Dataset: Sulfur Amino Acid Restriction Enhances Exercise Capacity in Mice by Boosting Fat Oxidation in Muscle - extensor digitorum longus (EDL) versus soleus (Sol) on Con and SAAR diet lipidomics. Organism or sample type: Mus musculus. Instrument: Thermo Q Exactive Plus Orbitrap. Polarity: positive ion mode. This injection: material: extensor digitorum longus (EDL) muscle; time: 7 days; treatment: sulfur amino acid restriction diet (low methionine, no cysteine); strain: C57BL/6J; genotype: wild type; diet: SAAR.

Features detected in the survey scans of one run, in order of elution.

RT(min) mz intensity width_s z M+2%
10.33 448.415 2.7e5 45 - -
10.35 482.457 1.2e6 16 1 -
10.35 538.519 1.2e6 13 1 -
10.35 860.666 9.3e5 10 1 17
10.35 364.214 7.0e5 10 - -
10.35 505.415 5.5e5 14 1 -
10.35 564.535 4.8e5 14 1 -
10.35 836.543 3.1e5 27 1 -
10.35 898.580 2.9e5 29 1 -
10.35 594.545 2.3e5 27 - -
10.38 465.430 1.9e6 14 1 -
10.38 418.310 1.4e6 13 1 -
10.38 699.604 1.2e6 13 1 -
10.38 552.535 1.1e6 16 1 -
10.38 566.551 4.4e5 17 1 -
10.38 610.489 4.3e5 10 1 -
10.38 798.708 3.6e5 11 1 -
10.38 772.692 2.6e5 10 1 -
10.38 786.708 2.2e5 11 1 -
10.38 460.414 2.0e5 72 - -
10.40 491.399 5.1e5 24 1 -
10.40 382.310 4.8e5 10 1 -
10.40 480.426 3.8e5 11 - -
10.40 495.440 2.1e5 18 - -
10.42 346.274 5.2e5 10 1 -
10.42 764.544 3.1e5 24 1 -
10.42 676.304 3.0e5 38 - -
10.45 428.337 8.7e5 14 1 -
10.45 411.310 4.1e5 16 1 -
10.45 351.229 2.9e5 8 - -
10.45 370.331 2.8e5 14 - -
10.45 994.589 2.8e5 8 1 -
10.47 305.245 1.0e6 8 1 -
10.47 816.640 9.6e5 11 1 12
10.47 715.634 3.4e5 11 1 -
10.47 433.292 3.1e5 13 - -
10.47 557.339 2.2e5 10 - -
10.49 856.533 5.1e5 31 1 -
10.49 261.221 2.4e5 10 - -
10.49 300.289 2.3e5 8 - -
10.52 373.310 1.0e6 84 - -
10.52 674.288 8.0e5 10 1 -
10.52 425.341 3.9e5 76 - -
10.52 566.463 2.9e5 11 - -
10.52 622.577 2.8e5 41 1 -
10.54 285.221 1.3e6 11 1 -
10.54 702.213 8.5e5 8 1 36
10.54 568.192 2.4e5 8 1 -
10.54 408.308 2.1e5 8 - -
10.57 772.614 1.1e6 11 1 11
10.57 485.431 5.0e5 8 1 -
10.57 346.295 4.8e5 10 - -
10.57 351.250 2.9e5 10 - -
10.57 431.384 2.1e5 8 - -
10.59 383.243 1.0e6 10 1 -
10.59 709.681 8.8e5 10 1 13
10.59 405.225 8.2e5 10 1 -
10.59 365.232 7.9e5 10 - -
10.59 407.279 7.9e5 10 1 -
10.59 540.499 5.3e5 21 1 -
10.59 820.521 5.1e5 11 1 21
10.59 688.500 3.2e5 10 1 -
10.59 374.313 2.7e5 73 - -
10.59 306.276 2.4e5 10 - -
10.59 436.399 2.2e5 11 - -
10.61 779.470 6.4e5 10 1 -
10.61 692.298 5.1e5 15 1 -
10.61 341.160 4.2e5 11 - -
10.61 259.169 2.7e5 15 - -
10.61 424.238 2.3e5 8 - -
10.64 523.472 2.8e5 20 - -
10.64 327.229 2.7e5 18 - -
10.66 477.467 4.5e5 10 1 -
10.66 816.755 4.1e5 11 1 -
10.66 396.326 3.8e5 14 1 -
10.66 752.636 3.2e5 22 - -
10.68 473.282 1.5e6 10 1 -
10.68 828.755 1.0e6 11 1 12
10.68 560.386 7.4e5 8 1 -
10.68 546.371 6.7e5 10 1 -
10.68 574.402 3.4e5 8 1 -
10.68 590.397 3.3e5 8 1 -
10.68 572.386 3.0e5 8 1 -
10.68 313.216 2.8e5 10 - -
10.68 522.437 2.3e5 8 - -
10.68 352.190 2.2e5 8 - -
10.71 395.388 1.4e6 11 1 -
10.71 728.588 1.2e6 10 1 10
10.71 703.200 4.2e5 13 - -
10.73 701.205 7.0e5 13 - -
10.73 500.431 6.2e5 13 1 -
10.73 411.383 3.6e5 13 - -
10.73 723.186 2.2e5 14 - -
10.75 982.625 5.1e5 13 - -
10.75 298.310 4.3e5 11 - -
10.75 418.331 2.2e5 10 - -
10.78 349.211 2.4e5 13 - -
10.80 510.488 5.0e5 32 1 -
10.80 615.345 4.0e5 8 - -
10.82 341.305 1.4e6 10 1 -
10.82 359.315 1.3e6 10 1 -
10.82 684.562 1.1e6 11 1 -
10.82 346.310 4.9e5 10 - -
10.82 575.435 3.7e5 10 - -
10.82 983.629 2.9e5 15 - -
10.82 493.462 2.7e5 31 - -
10.82 800.495 2.2e5 11 1 -
10.82 398.326 2.0e5 8 - -
10.85 547.403 1.3e6 10 1 -
10.85 561.418 1.1e6 10 1 -
10.85 363.253 1.0e6 22 1 -
10.85 591.429 4.8e5 8 1 -
10.85 462.358 4.2e5 15 1 -
10.85 718.618 2.9e5 29 - -
10.85 996.605 2.8e5 14 1 -
10.85 395.315 2.5e5 10 - -
10.85 472.415 2.3e5 62 - -
10.85 584.398 2.1e5 8 - -
10.87 496.295 1.8e6 7 1 -
10.87 812.541 1.3e6 11 1 -
10.87 377.341 9.3e5 72 1 -
10.87 423.214 8.4e5 13 1 -
10.87 385.235 8.2e5 7 1 -
10.87 519.372 5.4e5 8 1 -
10.87 570.382 5.3e5 8 1 -
10.87 255.210 4.6e5 17 - -
10.87 349.271 4.3e5 7 - -
10.87 556.366 4.0e5 8 - -
10.87 321.240 3.8e5 10 - -
10.87 417.297 3.8e5 7 - -
10.87 658.293 3.5e5 28 - -
10.87 563.398 3.5e5 7 - -
10.87 714.279 3.5e5 10 - -
10.87 293.208 3.4e5 10 - -
10.87 456.347 3.1e5 10 - -
10.87 698.286 3.0e5 10 - -
10.87 532.367 2.9e5 8 - -
10.87 433.292 2.8e5 8 - -
10.87 266.172 2.8e5 10 - -
10.87 407.294 2.6e5 8 - -
10.87 329.284 2.4e5 65 - -
10.87 377.303 2.3e5 10 - -
10.87 437.341 2.2e5 34 - -
10.87 379.282 2.1e5 11 - -
10.87 545.454 2.1e5 15 - -
10.87 478.410 2.0e5 8 - -
10.87 580.530 2.0e5 79 - -
10.89 704.633 1.6e6 14 1 -
10.89 375.325 1.3e6 77 1 -
10.89 423.323 1.2e6 8 1 -
10.89 416.337 7.1e5 8 - -
10.89 360.323 7.0e5 10 1 -
10.89 413.266 6.9e5 11 - -
10.89 397.307 6.4e5 11 1 -
10.89 421.292 6.3e5 7 - -
10.89 483.272 6.0e5 14 - -
10.89 468.228 6.0e5 10 - -
10.89 395.292 5.4e5 10 1 -
10.89 751.632 5.4e5 22 - -
10.89 363.156 5.2e5 10 - -
10.89 363.325 5.1e5 90 1 -
10.89 405.334 4.7e5 10 - -
10.89 301.211 4.6e5 10 - -
10.89 339.325 4.6e5 52 1 -
10.89 311.234 4.5e5 10 - -
10.89 365.266 3.7e5 10 - -
10.89 399.323 3.5e5 11 - -
10.89 739.575 3.4e5 14 1 -
10.89 455.352 2.9e5 59 - -
10.89 418.222 2.9e5 14 - -
10.89 471.214 2.8e5 10 - -
10.89 721.585 2.6e5 11 1 -
10.89 269.099 2.1e5 15 - -
10.89 483.381 2.0e5 6 - -
10.92 406.310 6.3e5 10 - -
10.92 717.614 5.9e5 20 - -
10.92 353.341 5.7e5 41 1 -
10.92 613.365 5.5e5 8 1 -
10.92 365.302 5.5e5 11 1 -
10.92 393.297 3.9e5 8 - -
10.92 533.885 3.6e5 24 - -
10.92 407.313 3.5e5 11 - -
10.92 522.488 2.6e5 22 - -
10.92 707.606 2.5e5 10 1 -
10.92 339.268 2.4e5 32 - -
10.92 794.156 2.3e5 10 - -
10.92 696.270 2.3e5 13 - -
10.92 317.284 2.3e5 65 - -
10.92 479.349 2.0e5 10 - -
10.94 860.541 1.6e6 8 1 14
10.94 315.232 1.4e6 8 1 -
10.94 792.576 1.0e6 11 1 16
10.94 443.221 9.3e5 10 1 30
10.94 674.288 7.4e5 32 1 -
10.94 475.412 4.0e5 10 - -
10.94 379.357 2.6e5 84 - -
10.94 980.610 2.5e5 22 1 -
10.94 435.308 2.1e5 8 - -
10.96 964.615 1.8e6 8 1 -
10.96 640.536 1.1e6 11 1 -
10.96 457.286 7.4e5 8 1 -
10.96 526.483 6.4e5 17 1 -
10.96 969.570 6.2e5 7 1 -
10.96 273.257 3.8e5 13 - -
10.96 440.446 3.3e5 14 - -
10.96 457.367 2.4e5 65 - -
10.98 423.419 7.3e5 13 1 -
10.98 375.181 5.3e5 11 1 -
10.98 816.576 3.4e5 17 - -
10.98 305.247 3.3e5 46 - -
10.98 402.321 2.8e5 10 - -
10.98 530.376 2.7e5 8 - -
10.98 544.392 2.6e5 8 - -
10.98 608.561 2.2e5 32 1 -
11.01 822.564 1.0e6 13 1 15
11.06 820.548 7.2e5 21 1 -
11.06 557.209 2.1e5 10 - -
11.10 407.388 8.7e5 10 1 -
11.10 810.492 5.4e5 10 1 32
11.10 312.326 3.9e5 10 - -
11.10 329.247 3.4e5 10 - -
11.10 424.415 2.3e5 11 - -
11.13 814.559 1.3e6 10 1 -
11.13 616.449 1.1e6 10 1 9
11.13 596.510 1.1e6 10 1 -
11.13 602.433 9.6e5 10 1 -
11.13 628.449 6.1e5 8 1 -
11.13 331.299 4.7e5 75 - -
11.13 646.460 4.1e5 8 1 -
11.13 630.465 4.0e5 10 1 -
11.13 430.352 3.5e5 10 - -
11.13 772.548 3.3e5 13 1 -
11.13 452.446 3.0e5 13 1 -
11.13 551.326 2.6e5 8 - -
11.13 476.446 2.6e5 56 - -
11.13 528.499 2.6e5 18 - -
11.15 474.430 3.2e5 65 1 -
11.15 421.440 2.9e5 13 - -
11.15 376.319 2.5e5 8 - -
11.15 610.630 2.2e5 7 - -
11.15 385.383 2.0e5 11 - -
11.17 336.326 1.5e6 11 1 -
11.17 386.380 9.6e5 11 1 -
11.17 537.879 8.3e5 16 1 -
11.17 597.937 6.4e5 16 1 -
11.17 319.299 3.9e5 17 - -
11.17 841.579 3.1e5 24 - -
11.17 358.308 3.0e5 10 - -
11.17 468.383 2.7e5 8 1 -
11.17 341.284 2.6e5 59 - -
11.17 592.567 2.3e5 35 1 -
11.20 505.462 3.6e5 18 1 -
11.22 670.460 3.9e5 32 1 -
11.24 571.355 1.4e6 37 1 7
11.24 796.512 6.3e5 17 1 -
11.24 437.446 2.9e5 7 1 -
11.24 402.336 2.9e5 10 - -
11.27 435.419 1.9e6 10 1 -
11.27 534.525 2.8e5 10 1 -
11.27 522.525 2.4e5 13 1 -
11.29 644.444 4.8e5 31 1 -
11.29 508.509 3.4e5 13 1 -
11.31 552.484 9.3e5 8 1 -
11.31 776.232 4.9e5 10 1 52
11.31 658.460 4.1e5 34 - -
11.31 409.404 4.0e5 17 1 -
11.31 426.430 2.1e5 14 - -
11.34 459.430 1.8e6 10 1 -
11.34 536.540 1.2e6 11 1 -
11.34 382.308 5.7e5 8 - -
11.34 489.428 5.7e5 10 1 -
11.34 467.446 3.9e5 11 1 -
11.34 484.472 2.1e5 11 - -
11.34 778.501 2.0e5 23 1 -
11.36 510.525 1.2e6 10 1 -
11.36 459.417 8.0e5 10 1 -
11.36 524.540 7.2e5 10 1 -
11.36 482.493 6.2e5 10 1 -
11.36 461.446 5.2e5 8 1 -
11.36 405.384 3.4e5 10 1 -
11.38 608.598 4.4e5 13 1 -
11.38 566.551 3.3e5 14 1 -
11.38 836.542 2.8e5 13 1 -
11.41 524.504 1.2e6 16 1 -
11.41 298.310 1.2e6 10 1 -
11.41 507.477 1.1e6 16 1 -
11.41 594.582 8.5e5 16 1 8
11.41 580.566 8.3e5 16 1 -
11.41 606.582 3.4e5 17 1 -
11.41 642.210 2.2e5 8 1 -
11.43 333.315 2.0e5 89 - -
11.46 372.326 2.7e5 8 - -
11.46 453.466 2.6e5 8 - -
11.48 492.404 1.7e6 11 1 -
11.48 429.240 5.5e5 10 1 -
11.48 495.431 3.7e5 11 - -
11.48 326.341 3.0e5 10 - -
11.48 480.368 3.0e5 11 1 -
11.48 980.609 2.8e5 10 1 -
11.48 449.337 2.7e5 11 - -
11.48 640.613 2.6e5 13 1 -
11.48 391.531 2.0e5 8 - -
11.48 495.269 2.0e5 8 - -
11.50 408.326 1.1e6 11 1 -
11.50 450.357 1.1e6 11 1 -
11.50 508.457 8.1e5 10 1 -
11.50 481.415 3.3e5 13 - -
11.50 822.528 3.2e5 15 1 -
11.50 261.148 2.6e5 11 - -
11.50 400.341 2.4e5 11 - -
11.50 336.312 2.2e5 8 - -
11.50 482.419 2.0e5 11 - -
11.53 444.368 3.7e5 16 - -
11.53 582.546 3.6e5 31 - -
11.53 357.300 3.3e5 10 - -
11.55 950.635 4.0e5 16 1 -
11.55 783.574 3.9e5 8 1 -
11.55 427.357 3.1e5 101 - -
11.57 470.420 1.1e6 8 1 -
11.57 393.296 7.6e5 8 1 -
11.57 444.404 4.6e5 10 - -
11.57 416.373 3.6e5 10 - -
11.57 748.549 3.4e5 10 1 -
11.57 259.190 3.3e5 10 - -
11.57 458.420 3.0e5 8 - -
11.60 312.326 1.2e6 27 - -
11.60 378.230 2.8e5 7 - -
11.64 374.326 3.3e5 9 - -
11.67 780.518 3.1e5 17 1 -
11.67 360.168 2.7e5 9 - -
11.67 437.291 2.4e5 9 - -
11.69 808.549 3.5e5 10 1 -
11.69 320.175 3.4e5 10 - -
11.69 313.329 2.7e5 27 - -
11.72 802.737 1.0e6 24 - -
11.72 814.559 6.3e5 10 1 -
11.72 464.431 4.7e5 10 - -
11.72 519.514 3.7e5 10 1 -
11.72 616.614 3.5e5 11 1 -
11.72 658.293 2.4e5 9 - -
11.74 818.590 4.1e5 23 1 -
11.74 662.410 3.0e5 10 1 -
11.76 575.305 6.3e5 9 1 30
11.76 648.395 2.6e5 10 1 -
11.76 386.341 2.2e5 19 1 -
11.79 381.315 3.1e5 10 1 -
11.79 964.615 2.4e5 10 - -
11.79 782.772 2.2e5 51 - -
11.81 542.478 3.9e5 16 1 -
11.81 385.346 2.6e5 10 - -
11.83 838.559 1.6e6 13 1 -
11.83 874.567 5.3e5 10 1 18
11.83 343.299 4.6e5 73 - -
11.83 453.430 2.5e5 11 - -
11.86 494.566 3.1e5 10 1 -
11.86 489.384 2.7e5 11 - -
11.88 379.320 4.5e5 8 1 -
11.88 463.368 4.4e5 11 - -
11.88 345.315 4.3e5 87 - -
11.88 672.402 2.7e5 11 - -
11.90 437.446 1.1e6 13 1 -
11.90 383.399 8.3e5 10 1 -
11.90 374.341 7.3e5 8 1 -
11.90 477.384 5.2e5 11 - -
11.90 303.304 3.2e5 11 - -
11.93 473.318 4.0e5 10 1 -
11.93 560.423 2.6e5 7 - -
11.93 628.614 2.1e5 8 1 -
11.93 338.542 2.0e5 7 - -
11.95 614.598 6.7e5 11 1 -
11.95 562.402 2.5e5 8 - -
11.95 576.418 2.4e5 7 - -
11.95 634.613 2.0e5 38 - -
12.00 479.244 9.3e5 15 - -
12.00 252.021 5.6e5 11 - -
12.00 489.313 4.9e5 10 - -
12.00 381.372 4.6e5 38 1 -
12.00 469.119 3.5e5 10 - -
12.00 750.600 3.4e5 18 1 -
12.00 404.316 3.3e5 10 - -
12.00 658.293 2.9e5 8 - -
12.00 490.316 2.7e5 11 - -
12.00 254.018 2.5e5 10 - -
12.00 471.116 2.2e5 10 - -
12.02 866.590 1.1e6 15 1 18
12.02 950.635 9.8e5 8 1 24
12.02 357.315 8.0e5 66 1 -
12.02 531.281 6.9e5 10 1 -
12.02 444.368 6.7e5 11 1 -
12.02 517.459 5.6e5 10 1 -
12.02 367.357 5.0e5 51 1 -
12.02 568.530 4.9e5 14 1 -
12.02 630.385 4.4e5 7 - -
12.02 259.169 3.8e5 14 - -
12.02 445.329 3.5e5 7 - -
12.02 332.157 3.4e5 8 - -
12.02 484.378 3.2e5 11 1 -
12.02 698.285 3.1e5 7 - -
12.02 548.307 3.1e5 11 - -
12.02 251.164 3.0e5 36 - -
